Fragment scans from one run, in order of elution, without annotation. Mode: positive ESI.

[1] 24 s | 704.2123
[127.0377,1.1] [145.0481,4.0] [163.0598,13.7] [263.0571,1.2] [272.0635,2.6] [281.0687,1.4] [325.1132,4.6] [343.1235,2.1] [353.0911,5.5] [362.0963,36.4] [363.0991,2.4] [365.1048,100.0] [366.1089,6.5]

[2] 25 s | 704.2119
[127.0385,1.1] [145.0487,4.8] [163.0594,14.6] [263.0591,1.2] [272.0651,3.5] [281.0694,2.1] [325.1118,4.3] [343.1207,1.4] [344.0863,1.6] [353.0914,4.6] [362.0961,32.4] [363.0983,2.7] [365.1043,100.0] [366.1079,5.7]

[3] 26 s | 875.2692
[272.0662,1.1] [353.0888,4.2] [362.0961,100.0] [363.0987,5.7] [364.0907,2.2] [533.1527,10.7] [533.6542,7.6] [534.1545,1.5]

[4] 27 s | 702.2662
[127.0383,3.9] [145.0492,16.8] [163.0590,50.2] [164.0621,3.2] [263.0589,3.3] [272.0635,8.7] [281.0700,6.4] [325.1124,20.2] [343.1218,5.5] [344.0825,3.6] [353.0912,16.1] [362.0957,100.0] [363.0993,8.7] [365.1048,12.1]

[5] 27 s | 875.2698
[272.0619,1.6] [281.0694,1.2] [353.0923,5.0] [362.0959,100.0] [363.0974,5.9] [364.0902,1.2] [533.1528,13.9] [533.6561,4.4] [534.1487,1.8]

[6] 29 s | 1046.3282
[163.0592,6.0] [325.1125,5.3] [343.1225,2.6] [353.0901,1.3] [360.1473,1.3] [362.0966,100.0] [363.1004,9.7] [364.0938,1.8] [365.1057,15.7] [366.1362,1.6] [533.1556,36.8] [533.6580,20.1] [534.1577,5.2] [704.2089,1.6]

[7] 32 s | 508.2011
[91.0431,2.5] [103.0528,5.4] [120.0803,95.4] [121.0822,9.7] [131.0491,3.8] [149.0591,3.4] [166.0852,100.0] [167.0883,13.1] [200.0499,3.2] [261.0232,3.2] [279.0378,3.6] [281.0782,4.9] [362.1009,4.5] [365.1071,19.3]

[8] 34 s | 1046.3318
[163.0582,3.5] [325.1124,6.5] [343.1214,2.1] [362.0967,100.0] [363.0992,10.3] [364.0938,3.0] [365.1043,17.9] [533.1544,53.4] [533.6573,11.6] [534.1601,6.8] [534.6610,2.5] [535.1451,2.9] [702.2206,1.9] [704.2125,2.9]

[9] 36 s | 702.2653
[127.0384,3.1] [145.0481,8.1] [163.0579,35.8] [263.0565,4.4] [272.0636,3.2] [281.0690,4.7] [321.0497,2.7] [325.1109,13.9] [343.1224,4.6] [344.0843,3.3] [353.0925,18.0] [362.0960,100.0] [363.0966,5.5] [365.1044,15.9]

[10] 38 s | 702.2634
[127.0399,6.4] [145.0484,8.1] [163.0599,38.4] [164.0648,2.9] [181.0676,3.2] [209.0490,3.2] [272.0669,6.7] [281.0706,4.4] [325.1115,15.6] [353.0904,19.5] [362.0960,100.0] [362.1452,3.7] [363.0953,9.0] [365.1070,37.8]

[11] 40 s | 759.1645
[261.0237,22.9] [279.0353,57.5] [321.0491,53.6] [362.0952,13.2] [365.1030,10.8] [378.0157,9.9] [393.0630,12.5] [417.0440,44.8] [418.0477,9.3] [435.0678,30.6] [437.0513,12.6] [483.1014,100.0] [484.0977,13.2] [603.1479,34.7]

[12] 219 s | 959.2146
[183.1505,15.6] [184.1534,5.3] [187.1103,4.4] [189.1201,7.8] [211.1430,14.5] [286.1758,100.0] [287.1863,13.6] [365.1005,4.9] [423.2263,4.8] [468.3982,4.7] [583.2021,4.3] [735.0921,4.5] [830.3739,4.8] [858.9028,6.0]

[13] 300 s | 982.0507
[129.1003,47.4] [169.1331,26.6] [183.1482,59.0] [198.1209,38.4] [211.1436,36.2] [226.1184,100.0] [280.1635,17.5] [323.1744,20.5] [339.1982,22.1] [354.1851,24.9] [453.2463,23.4] [507.2178,22.4] [697.3780,17.8] [862.4693,24.9]

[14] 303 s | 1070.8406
[183.1488,37.2] [211.1421,63.9] [226.1191,100.0] [226.1542,21.6] [323.1682,31.7] [327.1658,30.1] [339.2025,20.5] [354.1779,29.0] [436.2554,41.7] [452.2879,20.0] [507.2222,28.6] [572.3289,21.8] [624.3691,32.2] [640.3820,22.0]

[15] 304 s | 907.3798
[169.1320,13.7] [183.1514,31.3] [198.1225,13.4] [199.1419,18.1] [211.1447,19.6] [212.1385,12.3] [226.1184,100.0] [309.1503,12.7] [339.2030,11.2] [354.1833,12.9] [436.2528,13.5] [565.3224,13.8] [624.3715,17.0] [862.4787,15.2]

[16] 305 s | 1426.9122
[183.1492,31.6] [211.1436,24.7] [226.1173,100.0] [323.1712,32.0] [408.2574,22.1] [436.2549,71.8] [437.2582,22.9] [470.2409,20.9] [511.2845,23.7] [598.3010,25.1] [624.3730,30.9] [625.3756,16.3] [697.3691,18.2] [1190.4293,17.0]

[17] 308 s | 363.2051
[131.0056,1.3] [168.9773,1.4] [183.0698,10.7] [201.0791,10.4] [219.0892,21.0] [237.0997,100.0] [238.1066,8.3] [239.0972,3.5] [255.1125,10.1] [257.1153,2.0] [260.9344,1.3] [291.1006,1.5] [345.1885,2.0] [363.2029,2.7]

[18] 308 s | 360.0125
[131.0003,3.5] [183.0707,11.8] [197.0572,6.1] [201.0780,15.1] [215.0604,4.3] [218.9044,3.3] [219.0904,29.0] [220.0162,5.5] [233.0803,3.7] [236.0134,4.1] [237.1014,100.0] [255.1070,11.8] [274.0493,3.8] [304.9896,3.2]

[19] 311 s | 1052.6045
[183.1478,58.8] [198.1240,30.2] [203.1207,37.8] [211.1440,55.7] [226.1189,100.0] [323.1677,29.5] [354.1760,56.1] [408.2569,25.9] [436.2542,42.8] [511.2849,37.6] [598.3013,28.7] [624.3774,28.8] [697.3676,42.5] [836.5237,26.0]

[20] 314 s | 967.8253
[101.0710,17.0] [110.0700,16.8] [211.1409,64.9] [226.1171,100.0] [252.1112,18.7] [323.1674,32.8] [327.1705,17.7] [408.2640,21.9] [426.2328,19.2] [436.2566,17.4] [511.2889,23.0] [624.3662,24.2] [697.3573,18.8] [729.3928,21.8]

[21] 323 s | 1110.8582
[183.1484,51.9] [198.1242,22.3] [211.1437,59.7] [226.1180,100.0] [327.1698,28.6] [354.1844,24.4] [367.2360,19.8] [388.1595,20.1] [410.2533,20.9] [436.2492,32.7] [549.3305,18.7] [624.3722,18.5] [727.9140,19.5] [946.5541,19.4]

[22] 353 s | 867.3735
[149.0103,2.8] [256.1203,2.3] [298.9619,2.4] [333.9467,2.6] [437.1895,2.9] [453.1685,100.0] [454.1735,13.2] [455.1660,12.1] [595.0716,2.9] [602.1328,2.5] [667.0145,2.9] [714.6431,2.8] [768.9139,2.5] [823.0063,2.3]

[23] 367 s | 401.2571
[203.0128,1.4] [211.0989,14.7] [212.1015,1.9] [229.1125,17.7] [230.1148,2.1] [247.0837,2.2] [247.1204,57.4] [248.1220,6.1] [249.1530,4.1] [265.1329,100.0] [266.1356,7.0] [267.1385,1.8] [283.1443,7.4] [385.2765,1.6]

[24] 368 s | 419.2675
[211.1010,9.0] [229.1095,12.2] [230.1154,1.7] [247.1199,48.4] [247.1784,1.2] [248.1237,6.6] [265.1314,100.0] [266.1356,7.0] [267.1356,2.6] [283.1400,7.4] [284.1542,1.5] [288.1455,2.4] [401.2509,2.4] [419.2710,2.4]

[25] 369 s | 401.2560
[128.9890,3.1] [211.0982,17.2] [213.1328,3.2] [229.1110,14.6] [247.1219,39.6] [249.1564,4.8] [265.1312,100.0] [266.1358,15.0] [283.1427,10.4] [290.0132,3.1] [291.1570,3.2] [309.1738,2.9] [327.1914,3.6] [359.0689,5.1]

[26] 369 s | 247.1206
[105.0712,23.7] [122.0860,22.4] [123.0799,20.4] [124.0853,27.0] [152.9505,16.9] [161.0571,17.8] [165.0433,25.5] [186.9871,23.1] [189.0459,19.3] [207.0598,29.4] [211.1049,42.4] [212.9227,18.2] [229.1089,100.0] [247.1219,55.2]

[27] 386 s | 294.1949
[81.0734,7.6] [131.0026,47.7] [149.0121,49.2] [167.0228,62.1] [194.0679,8.2] [223.0499,21.1] [229.1126,6.6] [239.1295,22.6] [256.0052,6.5] [257.1406,27.6] [258.1432,9.8] [261.1426,7.3] [275.1513,100.0] [276.1576,6.8]

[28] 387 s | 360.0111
[99.0405,4.0] [135.9741,5.6] [161.0264,6.2] [163.0870,5.1] [172.0694,4.1] [229.9390,3.8] [239.1308,9.4] [257.1424,22.2] [258.1469,7.2] [275.1538,100.0] [276.1572,12.4] [279.1512,4.1] [293.1634,30.1] [298.1683,4.5]

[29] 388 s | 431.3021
[112.0269,20.2] [131.0006,43.2] [149.0109,40.6] [167.0221,41.7] [203.1103,48.0] [223.0481,75.8] [239.1307,19.4] [257.1434,35.3] [275.1550,84.5] [293.1635,27.5] [294.1903,26.2] [331.1782,100.0] [332.1793,14.5] [349.1906,65.9]

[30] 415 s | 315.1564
[91.0561,7.7] [116.9879,6.9] [139.0207,8.4] [147.1175,7.0] [149.0625,15.9] [159.1128,6.4] [186.9110,6.8] [209.9342,7.7] [257.1427,21.7] [271.0972,8.2] [275.1516,100.0] [276.1507,10.8] [293.1612,11.0] [311.1758,10.8]

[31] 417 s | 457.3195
[239.1310,14.9] [240.1348,1.0] [257.1424,21.6] [258.1467,4.0] [275.1525,100.0] [276.1561,13.4] [277.1527,1.8] [277.1854,4.6] [278.1843,1.3] [293.1631,45.1] [294.1662,5.6] [295.1702,1.2] [311.1765,3.7]

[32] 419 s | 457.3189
[223.1482,1.3] [239.1336,13.6] [257.1412,22.8] [258.1457,4.1] [275.1527,100.0] [275.2772,1.3] [276.1560,14.7] [277.1853,5.3] [293.1626,47.1] [294.1664,5.4] [311.1741,4.4]

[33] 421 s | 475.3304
[205.0924,3.6] [229.0351,2.5] [239.1306,7.9] [245.0378,2.9] [251.0796,3.6] [257.1411,32.6] [274.9845,2.6] [275.1531,100.0] [276.1546,7.5] [293.1602,56.1] [294.1645,4.3] [311.1795,3.9] [336.9739,2.6] [458.3304,3.8]

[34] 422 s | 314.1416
[109.1068,5.2] [116.9686,7.6] [135.0807,8.1] [169.9581,5.0] [177.1315,5.1] [239.1311,16.2] [257.1416,32.1] [269.0811,4.9] [273.1001,7.3] [275.1519,100.0] [276.1589,5.6] [293.1655,35.2] [294.1638,7.3] [311.1714,7.0]

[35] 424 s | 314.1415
[97.0677,8.5] [102.9660,6.2] [105.0341,15.7] [117.0668,5.9] [149.0134,8.7] [239.1389,14.5] [251.0450,5.8] [257.1429,28.9] [275.1524,100.0] [276.1494,12.5] [293.1643,58.3] [294.1703,7.1] [309.1390,9.1] [311.1758,8.7]

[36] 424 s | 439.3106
[181.0315,3.7] [239.1323,11.3] [240.1367,6.9] [257.1444,26.0] [258.1438,5.4] [269.0417,5.2] [275.1515,100.0] [276.1542,14.0] [293.1635,46.3] [294.1757,7.7] [311.1711,4.1] [325.1024,3.4] [401.2622,3.4] [420.1843,5.1]

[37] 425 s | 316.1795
[116.9606,8.5] [119.0812,13.3] [184.0986,6.7] [239.1332,22.2] [240.1346,9.6] [257.1409,33.7] [258.1389,7.1] [261.2243,7.4] [275.1522,100.0] [276.1606,15.8] [293.1624,44.3] [293.2043,7.1] [294.1692,7.4] [311.1660,11.2]

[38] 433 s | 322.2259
[112.0238,7.9] [131.0015,29.0] [149.0106,31.9] [167.0202,40.5] [211.2014,10.1] [223.0490,24.8] [267.1609,40.8] [268.1693,10.1] [285.1733,40.8] [285.2420,6.9] [286.1824,11.0] [297.1235,7.6] [303.1831,100.0] [304.1843,11.1]

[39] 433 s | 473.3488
[112.0273,31.2] [149.0127,17.1] [167.0218,31.3] [217.1263,54.1] [223.0487,93.7] [267.1633,18.7] [285.1743,39.2] [303.1840,100.0] [304.1860,21.1] [322.2260,87.2] [322.7326,16.9] [359.2103,53.8] [360.2150,21.0] [377.2199,51.5]

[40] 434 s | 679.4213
[267.1642,12.2] [285.1730,27.8] [303.1834,100.0] [304.1879,8.6] [321.1928,17.6] [341.1994,29.9] [359.2091,38.6] [360.2151,7.3] [375.2512,39.6] [376.2527,8.8] [377.2188,6.9] [569.4062,17.0] [570.4128,5.5] [587.4199,7.9]

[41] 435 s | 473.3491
[131.0022,16.3] [149.0134,36.9] [167.0202,35.5] [217.1248,40.5] [223.0495,100.0] [267.1629,15.4] [285.1703,31.9] [285.2449,18.0] [303.1825,80.4] [304.1871,16.9] [321.1916,27.1] [322.2243,66.4] [359.2109,58.2] [377.2209,44.7]

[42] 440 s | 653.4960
[217.1308,3.7] [230.1344,3.4] [311.1855,2.2] [322.2274,2.4] [325.2341,100.0] [326.2394,16.2] [327.2418,3.0] [348.2431,2.6] [348.7391,3.3] [351.2504,92.5] [352.2537,22.9] [353.2573,3.2] [359.2144,2.3] [622.0256,2.9]

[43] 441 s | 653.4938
[95.0865,3.1] [194.1140,3.0] [217.1272,4.1] [311.1903,4.8] [312.1956,4.5] [315.1567,7.3] [325.2347,100.0] [326.2411,13.9] [333.1609,2.7] [349.2421,3.6] [351.2504,80.9] [352.2532,11.9] [353.2565,3.3] [451.0752,2.9]

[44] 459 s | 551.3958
[131.0004,14.0] [149.0125,20.2] [167.0233,22.1] [197.1191,24.9] [206.1222,27.9] [243.1430,14.6] [263.2352,16.6] [319.1938,26.6] [337.2054,100.0] [337.2729,13.0] [338.2103,13.9] [355.2128,15.1] [374.2592,57.0] [374.7587,19.9]

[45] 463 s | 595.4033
[301.2003,3.0] [317.1795,77.3] [318.1825,17.1] [319.1832,1.6] [319.2115,1.2] [335.1899,100.0] [336.1932,18.0] [337.1964,3.4] [353.1982,1.7] [355.2438,1.0]

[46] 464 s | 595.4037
[86.0989,1.0] [301.1986,4.0] [317.1798,70.7] [318.1814,16.6] [319.1444,1.1] [319.1957,2.0] [320.1783,1.4] [335.1907,100.0] [336.1939,20.2] [337.2013,2.6] [337.2675,1.9] [353.2001,2.3] [354.1969,1.7] [377.6512,1.1]

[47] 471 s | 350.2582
[96.0905,11.0] [112.0268,34.3] [131.0009,24.0] [149.0113,27.2] [167.0229,42.0] [221.2339,8.1] [223.0503,54.9] [257.2567,7.3] [295.1990,15.2] [313.2062,36.7] [313.2753,19.5] [314.2771,14.5] [331.2174,100.0] [332.2159,10.1]

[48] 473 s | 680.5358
[112.0278,2.9] [223.0492,2.6] [231.1430,11.8] [331.2137,1.1] [350.2570,11.7] [350.7598,6.3] [351.2595,1.2] [353.2663,100.0] [354.2691,9.8] [387.2418,1.8] [405.2500,1.6]

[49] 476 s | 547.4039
[149.0120,7.8] [167.0210,13.9] [210.2230,9.0] [218.0868,8.5] [223.0426,11.5] [233.1057,7.3] [293.1761,25.6] [311.1895,99.2] [313.0994,7.0] [328.1949,7.9] [329.1993,100.0] [330.2047,23.0] [387.2350,7.4] [545.3685,6.8]

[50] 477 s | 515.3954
[112.0256,22.0] [131.0016,27.8] [149.0115,29.5] [167.0230,16.3] [223.0490,100.0] [231.1459,60.3] [240.1452,14.2] [313.2062,39.0] [331.2126,80.0] [349.2293,15.9] [350.2596,83.4] [350.7585,25.7] [387.2432,51.9] [405.2521,19.0]

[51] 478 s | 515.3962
[112.0285,21.6] [131.0020,37.3] [149.0127,26.0] [167.0211,17.3] [223.0504,70.9] [231.1425,81.7] [295.1964,16.3] [313.2063,44.4] [331.2152,100.0] [332.2179,38.2] [350.2570,74.2] [350.7633,17.2] [387.2434,68.1] [405.2504,32.7]

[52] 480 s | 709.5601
[223.0493,1.6] [231.1400,1.7] [350.2636,1.2] [353.2666,99.9] [354.2697,17.3] [355.2747,2.3] [363.2661,2.4] [363.7679,2.7] [379.2818,100.0] [380.2855,24.2] [381.2890,2.5]

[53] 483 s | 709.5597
[223.0499,1.3] [244.1455,1.8] [343.1947,1.2] [353.2662,100.0] [354.2702,19.1] [355.2729,2.0] [363.2616,1.1] [363.7637,1.8] [379.2824,81.1] [380.2855,20.4] [381.2878,2.1]

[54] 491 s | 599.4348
[97.0698,1.1] [319.1943,20.3] [320.1980,3.3] [321.2239,1.6] [337.2052,100.0] [338.2083,18.0] [339.2080,2.8] [355.2122,16.6] [356.2198,3.0] [357.2238,2.7]

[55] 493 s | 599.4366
[93.0721,1.4] [184.0677,1.4] [238.1181,1.4] [319.1946,18.3] [320.1988,3.3] [323.2270,1.4] [336.1710,1.5] [337.1091,1.4] [337.2045,100.0] [338.2101,20.5] [339.2103,5.3] [355.2150,16.6] [356.2198,2.0] [493.2268,1.7]

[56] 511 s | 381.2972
[130.9994,32.7] [140.9841,29.1] [143.0018,27.2] [167.0357,37.7] [170.9944,100.0] [174.9884,62.8] [181.0504,37.7] [185.0112,76.9] [189.0072,89.0] [191.0007,35.4] [195.0665,32.0] [199.0293,40.0] [203.0213,38.7] [205.0138,24.7]

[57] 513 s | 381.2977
[130.9987,41.2] [145.0156,33.9] [149.0122,32.9] [153.0240,30.5] [157.0153,33.0] [170.9956,37.9] [174.9895,100.0] [181.0535,30.6] [185.0092,99.4] [187.0051,28.5] [189.0049,85.8] [191.0008,49.9] [199.0276,58.3] [203.0214,85.6]

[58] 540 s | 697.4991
[115.0750,45.8] [117.0883,38.6] [175.1333,66.4] [184.0740,64.3] [233.1774,42.4] [389.2524,100.0] [422.8105,52.1] [429.2852,40.3] [448.2975,42.8] [503.3242,68.9] [505.3351,82.4] [621.4553,40.3] [676.5507,41.2] [679.4736,38.6]

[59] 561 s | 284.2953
[79.0627,9.3] [84.0827,14.0] [98.0984,7.9] [192.8736,8.2] [194.8722,6.1] [202.8631,13.2] [215.8878,5.9] [228.8943,8.7] [238.2489,5.9] [246.9068,6.1] [256.8883,6.5] [266.2815,18.4] [267.2852,8.3] [284.2969,100.0]

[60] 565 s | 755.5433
[117.0900,5.7] [124.9982,4.8] [146.9799,8.0] [175.1304,7.8] [184.0741,100.0] [367.3203,9.6] [371.2519,4.8] [389.2530,9.6] [393.3413,8.7] [447.2945,9.5] [505.3385,5.9] [506.3392,7.6] [563.3888,9.8] [564.3775,5.0]

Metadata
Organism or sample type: Homo sapiens
MS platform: maXis
Clinical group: healthy
Material: breast milk
Method: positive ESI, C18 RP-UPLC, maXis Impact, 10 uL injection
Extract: methanol-water (4:1)
